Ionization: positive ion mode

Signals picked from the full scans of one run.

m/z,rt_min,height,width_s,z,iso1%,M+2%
612.208,37.56,2.0e4,49,-,-,-
309.997,37.56,1.8e4,36,-,-,-
189.015,37.56,1.3e4,38,-,-,-
540.603,37.56,1.2e4,14,-,-,-
843.454,37.60,1.6e4,52,-,-,-
610.273,37.63,1.6e4,30,-,-,-
545.943,37.63,1.1e4,10,-,-,-
541.614,37.63,9.8e3,16,-,-,-
812.421,37.63,9.6e3,20,-,-,-
609.291,37.66,4.5e4,20,-,-,-
381.035,37.66,3.7e4,20,-,-,-
1119.650,37.66,1.7e4,275,-,-,-
850.544,37.66,1.7e4,161,-,-,-
641.271,37.66,1.5e4,96,-,-,-
117.589,37.66,1.3e4,24,-,-,-
762.528,37.66,1.1e4,12,-,-,-
1102.618,37.66,9.9e3,12,-,-,-
189.019,37.66,9.5e3,18,-,-,-
702.493,37.66,9.4e3,33,-,-,-
726.472,37.66,9.1e3,20,-,-,-
338.341,37.70,1.8e4,14,-,-,-
709.466,37.73,1.2e4,38,-,-,-
389.111,37.73,1.1e4,26,-,-,-
685.467,37.73,9.0e3,24,-,-,-
266.232,37.80,5.1e4,136,-,-,-
249.206,37.80,2.2e4,53,-,-,-
729.525,37.80,1.3e4,87,-,-,-
1104.705,37.80,1.3e4,39,-,-,-
746.505,37.80,1.2e4,35,-,-,-
463.130,37.80,1.0e4,29,-,-,-
702.474,37.80,8.9e3,18,-,-,-
685.495,37.83,1.3e4,10,-,-,-
833.518,37.87,3.5e4,287,-,-,-
1101.735,37.87,1.5e4,16,-,-,-
835.519,37.87,1.2e4,16,-,-,-
559.863,37.87,8.6e3,24,-,-,-
377.046,37.90,9.9e3,22,-,-,-
1495.830,37.93,1.8e4,80,-,-,-
235.173,37.93,9.4e3,92,-,-,-
711.483,37.93,8.7e3,14,-,-,-
381.035,37.97,3.6e4,29,-,-,-
470.357,37.97,3.3e4,152,-,-,-
117.589,37.97,1.1e4,29,-,-,-
699.495,37.97,9.4e3,16,-,-,-
607.265,38.00,4.1e4,80,1,43,-
338.341,38.00,3.1e4,22,-,-,-
382.029,38.00,2.8e4,33,-,-,-
188.016,38.00,2.2e4,67,-,-,-
188.019,38.00,2.1e4,28,-,-,-
710.470,38.00,1.0e4,55,-,-,-
818.413,38.04,2.2e4,69,-,-,-
1119.766,38.04,1.1e4,29,-,-,-
694.453,38.04,1.1e4,47,-,-,-
541.615,38.04,8.9e3,25,-,-,-
189.018,38.07,1.5e4,18,-,-,-
812.420,38.07,1.3e4,18,-,-,-
304.646,38.07,1.1e4,8,-,-,-
811.902,38.07,9.8e3,39,-,-,-
1134.745,38.07,9.5e3,37,-,-,-
117.590,38.10,1.4e4,31,-,-,-
725.494,38.10,1.3e4,53,-,-,-
1124.723,38.10,1.0e4,37,-,-,-
381.026,38.10,9.7e3,12,-,-,-
610.273,38.17,1.8e4,45,-,-,-
1102.619,38.17,9.5e3,62,-,-,-
609.291,38.21,4.3e4,37,-,-,-
726.377,38.21,1.2e4,23,-,-,-
817.513,38.21,1.1e4,33,-,-,-
188.021,38.21,8.7e3,19,-,-,-
338.341,38.24,3.0e4,15,-,-,-
1146.753,38.24,1.4e4,130,-,-,-
223.472,38.28,1.3e4,82,-,-,-
379.029,38.28,1.2e4,134,-,-,-
811.919,38.31,3.8e4,164,-,-,-
188.019,38.31,2.2e4,37,-,-,-
811.376,38.31,1.6e4,110,2,74,-
1123.718,38.31,1.3e4,41,-,-,-
709.496,38.31,1.2e4,49,-,-,-
380.038,38.34,1.9e4,10,-,-,-
327.271,38.34,1.2e4,23,-,-,-
711.483,38.34,1.1e4,17,-,-,-
559.341,38.34,1.0e4,29,-,-,-
266.228,38.34,9.9e3,23,-,-,-
609.302,38.38,2.8e4,1814,-,-,-
343.266,38.38,1.4e4,43,-,-,-
540.929,38.41,1.2e4,31,-,-,-
847.534,38.41,8.7e3,19,-,-,-
249.206,38.45,1.4e4,14,-,-,-
189.019,38.48,1.2e4,10,-,-,-
304.646,38.48,1.2e4,41,-,-,-
338.341,38.52,4.2e4,14,-,-,-
1123.717,38.55,1.5e4,8,-,-,-
1147.755,38.55,8.5e3,23,-,-,-
381.035,38.59,3.6e4,21,-,-,-
376.021,38.59,1.0e4,31,-,-,-
1123.750,38.59,1.0e4,160,-,-,-
304.644,38.59,8.5e3,43,-,-,-
382.029,38.62,2.6e4,8,-,-,-
189.015,38.62,1.6e4,128,-,-,-
391.284,38.62,1.1e4,25,-,-,-
540.593,38.62,9.3e3,123,-,-,-
117.589,38.66,1.5e4,96,-,-,-
702.474,38.66,1.0e4,33,-,-,-
579.270,38.66,9.7e3,14,-,-,-
1119.769,38.69,1.1e4,31,-,-,-
189.018,38.72,1.5e4,43,-,-,-
308.000,38.76,2.2e4,47,-,-,-
810.454,38.76,8.5e3,158,-,-,-
1120.659,38.76,8.5e3,21,-,-,-
253.086,38.83,2.8e4,29,-,-,-
330.336,38.83,1.9e4,12,-,-,-
835.518,38.83,9.8e3,16,-,-,-
640.286,38.83,9.4e3,10,-,-,-
479.296,38.86,1.6e4,8,-,-,-
117.590,38.86,1.2e4,80,-,-,-
1121.731,38.89,1.7e4,74,-,-,-
726.493,38.93,1.3e4,16,-,-,-
405.196,38.93,1.2e4,59,-,-,-
609.291,38.96,4.3e4,16,-,-,-
541.281,38.96,3.5e4,76,-,-,-
188.016,38.96,2.3e4,41,-,-,-
188.019,38.96,2.3e4,53,-,-,-
818.914,38.96,2.0e4,25,-,-,-
308.000,39.00,2.3e4,27,-,-,-
378.018,39.00,1.2e4,39,-,-,-
189.019,39.00,1.2e4,20,-,-,-
377.047,39.03,1.1e4,14,-,-,-
315.093,39.06,1.6e4,113,-,-,-
389.111,39.06,1.3e4,27,-,-,-
469.338,39.06,8.6e3,47,-,-,-
699.496,39.10,1.3e4,90,-,-,-
339.345,39.13,2.0e4,18,-,-,-
309.997,39.13,2.0e4,47,-,-,-
834.522,39.13,1.8e4,77,-,-,-
224.185,39.13,1.1e4,43,-,-,-
612.290,39.13,1.1e4,24,-,-,-
540.927,39.13,1.0e4,26,-,-,-
540.622,39.13,9.1e3,84,-,-,-
811.901,39.17,1.1e4,49,-,-,-
343.266,39.17,8.8e3,20,-,-,-
381.035,39.20,3.6e4,20,-,-,-
189.018,39.20,1.6e4,85,-,-,-
810.955,39.20,1.0e4,16,-,-,-
382.029,39.23,3.1e4,12,-,-,-
843.455,39.23,1.4e4,10,-,-,-
223.472,39.27,1.1e4,35,-,-,-
376.022,39.27,1.0e4,39,-,-,-
463.130,39.30,1.4e4,57,-,-,-
712.488,39.30,9.2e3,16,-,-,-
559.363,39.37,1.1e4,59,-,-,-
694.451,39.37,1.1e4,38,-,-,-
381.035,39.40,3.7e4,22,-,-,-
1134.745,39.40,1.1e4,43,-,-,-
311.995,39.40,8.5e3,36,-,-,-
339.345,39.44,2.7e4,26,-,-,-
1101.632,39.44,1.1e4,22,-,-,-
382.029,39.47,3.1e4,30,-,-,-
1119.767,39.47,1.1e4,22,-,-,-
609.237,39.50,1.1e4,51,-,-,-
376.021,39.50,1.0e4,10,-,-,-
478.277,39.50,9.8e3,8,-,-,-
377.047,39.54,8.7e3,14,-,-,-
198.185,39.54,8.6e3,24,-,-,-
551.351,39.57,3.4e4,192,-,-,-
188.019,39.57,2.6e4,32,-,-,-
380.038,39.57,2.0e4,38,-,-,-
327.271,39.57,1.4e4,12,-,-,-
1104.705,39.60,1.3e4,91,-,-,-
626.278,39.60,1.0e4,14,-,-,-
308.000,39.64,2.6e4,39,-,-,-
685.467,39.64,1.6e4,110,-,-,-
376.022,39.64,8.6e3,18,-,-,-
253.086,39.67,2.6e4,24,-,-,-
189.019,39.67,1.0e4,26,-,-,-
117.590,39.67,9.8e3,18,-,-,-
304.646,39.67,9.0e3,10,-,-,-
726.472,39.70,1.1e4,16,-,-,-
835.517,39.70,1.1e4,70,-,-,-
1118.793,39.70,1.1e4,34,-,-,-
117.591,39.70,8.7e3,34,-,-,-
266.232,39.81,3.7e4,24,-,-,-
188.019,39.81,2.2e4,38,-,-,-
709.467,39.84,1.5e4,20,1,57,-
665.494,39.84,9.1e3,50,-,-,-
559.865,39.84,8.7e3,26,-,-,-
249.206,39.87,1.7e4,22,-,-,-
810.938,39.87,1.6e4,66,-,-,-
608.267,39.87,1.4e4,36,-,-,-
304.646,39.90,9.5e3,23,-,-,-
339.345,39.94,2.9e4,26,-,-,-
266.232,39.97,4.0e4,35,-,-,-
725.494,39.97,1.5e4,64,-,-,-
726.378,39.97,1.3e4,31,-,-,-
378.018,40.00,1.1e4,16,-,-,-
609.238,40.00,9.6e3,17,-,-,-
382.029,40.03,3.0e4,33,-,-,-
343.266,40.03,1.1e4,74,-,-,-
188.019,40.07,2.2e4,8,-,-,-
249.206,40.07,1.2e4,16,-,-,-
338.346,40.07,1.1e4,59,-,-,-
425.266,40.07,9.6e3,14,-,-,-
345.282,40.07,9.6e3,31,-,-,-
359.262,40.07,8.7e3,12,-,-,-
628.195,40.10,1.0e4,23,-,-,-
253.086,40.13,2.6e4,15,-,-,-
189.018,40.13,1.6e4,16,-,-,-
545.944,40.13,1.5e4,57,3,88,-
376.287,40.13,1.1e4,65,-,-,-
1123.751,40.13,1.1e4,25,-,-,-
640.286,40.16,1.2e4,37,-,-,-
1146.753,40.16,1.1e4,37,1,76,-
304.646,40.16,1.0e4,30,-,-,-
559.363,40.16,1.0e4,44,-,-,-
378.018,40.20,9.5e3,14,-,-,-
685.507,40.20,9.1e3,42,-,-,-
339.345,40.23,4.2e4,18,-,-,-
852.560,40.23,1.8e4,23,-,-,-
376.022,40.23,1.1e4,14,-,-,-
711.481,40.26,1.3e4,17,-,-,-
540.956,40.26,9.2e3,15,-,-,-
188.019,40.29,2.4e4,17,-,-,-
493.117,40.29,1.7e4,11,-,-,-
540.938,40.29,1.5e4,17,-,-,-
713.503,40.29,1.3e4,12,-,-,-
117.589,40.29,1.2e4,73,-,-,-
933.634,40.29,1.1e4,15,-,-,-
224.186,40.29,1.1e4,48,-,-,-
1102.621,40.32,1.2e4,94,-,-,-
383.367,40.36,1.0e4,17,-,-,-
309.997,40.39,2.0e4,34,-,-,-
249.206,40.39,1.6e4,21,-,-,-
389.111,40.39,1.4e4,29,-,-,-
599.503,40.39,1.2e4,38,-,-,-
710.471,40.42,1.6e4,17,-,-,-
551.424,40.42,1.3e4,45,-,-,-
345.281,40.42,1.3e4,10,-,-,-
672.467,40.42,8.7e3,28,-,-,-
1023.485,40.48,5.4e4,13,1,65,-
649.385,40.48,3.8e4,11,-,-,-
415.200,40.48,3.4e4,9,-,-,-
376.305,40.48,2.8e4,13,-,-,-
432.225,40.48,2.7e4,13,1,26,-
794.236,40.48,2.3e4,11,-,-,-
790.202,40.48,1.8e4,9,-,-,-
460.269,40.48,1.6e4,7,-,-,-
415.217,40.48,1.6e4,15,-,-,-
299.149,40.48,1.3e4,11,-,-,-
415.222,40.48,9.2e3,11,-,-,-
446.254,40.51,3.6e4,13,-,-,-
266.232,40.51,3.4e4,7,-,-,-
188.020,40.51,2.2e4,15,-,-,-
867.373,40.51,1.7e4,7,-,-,-
631.397,40.51,1.6e4,45,-,-,-
463.130,40.51,1.4e4,72,-,-,-
561.841,40.51,1.1e4,53,-,-,-
379.044,40.51,9.7e3,15,-,-,-
339.345,40.54,3.0e4,24,-,-,-
376.021,40.54,9.6e3,26,-,-,-
1123.717,40.57,2.0e4,106,-,-,-
189.017,40.57,1.8e4,34,-,-,-
380.039,40.57,1.5e4,11,-,-,-
1104.704,40.57,1.1e4,40,-,-,-
778.490,40.57,8.8e3,11,-,-,-
189.019,40.61,1.1e4,20,-,-,-
664.463,40.61,9.8e3,17,-,-,-
817.514,40.64,1.1e4,32,-,-,-
709.510,40.64,8.6e3,81,-,-,-
266.232,40.67,3.6e4,21,-,-,-
709.467,40.67,2.1e4,7,-,-,-
540.928,40.67,1.3e4,28,-,-,-
188.018,40.70,2.4e4,79,-,-,-
253.086,40.70,1.9e4,13,-,-,-
189.018,40.70,1.8e4,59,-,-,-
850.543,40.70,1.3e4,17,-,-,-
617.381,40.70,8.7e3,24,-,-,-
188.018,40.76,2.1e4,81,-,-,-
309.997,40.76,1.9e4,13,-,-,-
545.943,40.76,1.2e4,29,-,-,-
378.018,40.76,1.0e4,28,-,-,-
380.038,40.79,2.0e4,13,-,-,-
235.174,40.79,1.1e4,28,-,-,-
249.206,40.79,1.1e4,9,-,-,-
308.000,40.82,2.4e4,67,-,-,-
338.334,40.82,1.3e4,11,-,-,-
551.424,40.82,1.0e4,19,-,-,-
540.621,40.82,9.9e3,38,-,-,-
315.093,40.85,1.3e4,19,-,-,-
1218.776,40.85,1.2e4,34,-,-,-
376.022,40.89,1.9e4,8,-,-,-
235.186,40.89,1.1e4,40,-,-,-
609.237,40.89,9.7e3,49,-,-,-
664.491,40.92,4.7e4,195,1,38,-
599.409,40.92,2.6e4,10,-,-,-
685.496,40.92,1.6e4,19,-,-,-
376.288,40.92,9.0e3,41,-,-,-
640.286,40.95,8.8e3,14,-,-,-
377.032,40.98,2.1e4,18,-,-,-
253.086,40.98,1.9e4,27,-,-,-
249.206,40.98,1.7e4,25,-,-,-
598.490,40.98,1.5e4,10,-,-,-
1139.564,40.98,8.9e3,21,-,-,-
309.997,41.02,1.8e4,12,-,-,-
731.450,41.02,1.2e4,27,-,-,-
1102.619,41.02,1.1e4,20,-,-,-
575.503,41.02,1.1e4,48,-,-,-
778.524,41.05,1.6e4,20,-,-,-
710.471,41.05,1.1e4,16,-,-,-
610.211,41.05,1.1e4,33,-,-,-
738.507,41.08,2.0e4,80,-,-,-
189.015,41.08,1.4e4,48,-,-,-
714.507,41.08,1.1e4,31,-,-,-
223.467,41.08,1.0e4,14,-,-,-
405.209,41.08,1.0e4,14,-,-,-
338.339,41.11,2.5e4,150,-,-,-
338.334,41.11,1.5e4,129,-,-,-
712.488,41.11,1.4e4,29,-,-,-
1134.746,41.11,1.2e4,82,-,-,-
853.563,41.11,1.1e4,20,-,-,-
698.484,41.11,1.1e4,12,-,-,-
405.196,41.11,1.0e4,88,-,-,-
559.364,41.15,1.3e4,29,-,-,-
672.468,41.15,1.1e4,25,-,-,-
702.474,41.15,1.1e4,175,-,-,-
188.019,41.18,2.2e4,16,-,-,-
327.271,41.18,1.4e4,86,-,-,-
339.345,41.21,3.3e4,43,-,-,-
685.467,41.21,1.8e4,29,-,-,-
345.282,41.21,1.2e4,82,-,-,-
811.902,41.21,9.8e3,27,-,-,-
1125.608,41.21,8.7e3,18,-,-,-
702.523,41.21,8.5e3,21,-,-,-
382.029,41.25,3.1e4,61,-,-,-
454.279,41.25,1.8e4,10,-,-,-
726.525,41.25,8.5e3,39,-,-,-
541.281,41.28,3.5e4,97,-,-,-
551.853,41.28,2.6e4,25,-,-,-
309.997,41.28,2.0e4,21,-,-,-
376.021,41.28,1.1e4,39,-,-,-
377.046,41.28,1.0e4,73,-,-,-
709.496,41.31,1.2e4,27,-,-,-
562.345,41.31,1.1e4,20,-,-,-
810.956,41.31,1.1e4,18,-,-,-
188.021,41.34,1.2e4,12,-,-,-
605.381,41.37,2.8e4,49,-,-,-
626.278,41.37,9.4e3,12,-,-,-
342.733,41.37,9.2e3,25,-,-,-
188.019,41.41,2.4e4,27,-,-,-
1495.829,41.41,1.8e4,197,-,-,-
709.467,41.41,1.8e4,10,-,-,-
726.325,41.41,1.6e4,54,-,-,-
713.503,41.41,1.5e4,52,-,-,-
707.432,41.41,1.2e4,167,-,-,-
540.928,41.41,9.6e3,39,-,-,-
1139.578,41.41,9.2e3,12,-,-,-
826.560,41.41,9.0e3,12,-,-,-
253.086,41.47,1.8e4,27,-,-,-
315.093,41.47,1.5e4,29,-,-,-
551.425,41.47,1.4e4,25,-,-,-
673.479,41.47,1.3e4,20,-,-,-
540.603,41.47,9.4e3,15,-,-,-
699.496,41.51,2.1e4,31,-,-,-
810.437,41.51,1.7e4,100,-,-,-
249.206,41.51,1.4e4,27,-,-,-
762.528,41.51,1.1e4,40,-,-,-
405.447,41.51,1.0e4,15,-,-,-
381.035,41.54,3.9e4,15,-,-,-
1317.753,41.54,1.0e4,46,-,-,-
612.290,41.54,1.0e4,38,-,-,-
1118.793,41.57,9.5e3,27,-,-,-
304.636,41.60,1.2e4,29,-,-,-
266.232,41.63,3.2e4,13,-,-,-
1101.620,41.63,1.6e4,204,-,-,-
117.589,41.63,1.4e4,42,-,-,-
315.093,41.63,1.4e4,26,-,-,-
779.503,41.63,1.2e4,86,-,-,-
728.365,41.63,1.1e4,21,-,-,-
405.209,41.63,9.7e3,25,-,-,-
812.419,41.63,9.3e3,12,-,-,-
405.196,41.67,9.5e3,89,-,-,-
724.492,41.70,3.7e4,352,-,-,-
617.381,41.70,1.5e4,56,-,-,-
1120.657,41.70,9.5e3,35,-,-,-
698.484,41.73,1.0e4,23,-,-,-
1101.766,41.73,9.4e3,52,1,98,-
1123.717,41.76,2.4e4,60,-,-,-
253.086,41.76,2.3e4,11,-,-,-
309.997,41.76,2.2e4,27,-,-,-
852.560,41.76,1.8e4,32,-,-,-
709.466,41.76,1.4e4,57,-,-,-
779.527,41.76,1.1e4,34,-,-,-
610.211,41.76,1.0e4,25,-,-,-
1219.778,41.76,9.4e3,13,-,-,-
1139.570,41.76,8.7e3,43,-,-,-
812.421,41.76,8.6e3,13,-,-,-
551.351,41.79,2.8e4,19,-,-,-
308.000,41.79,2.6e4,57,-,-,-
188.019,41.79,2.6e4,21,-,-,-
605.381,41.79,2.5e4,71,-,-,-
463.130,41.79,2.1e4,59,-,-,-
389.111,41.79,1.9e4,11,-,-,-
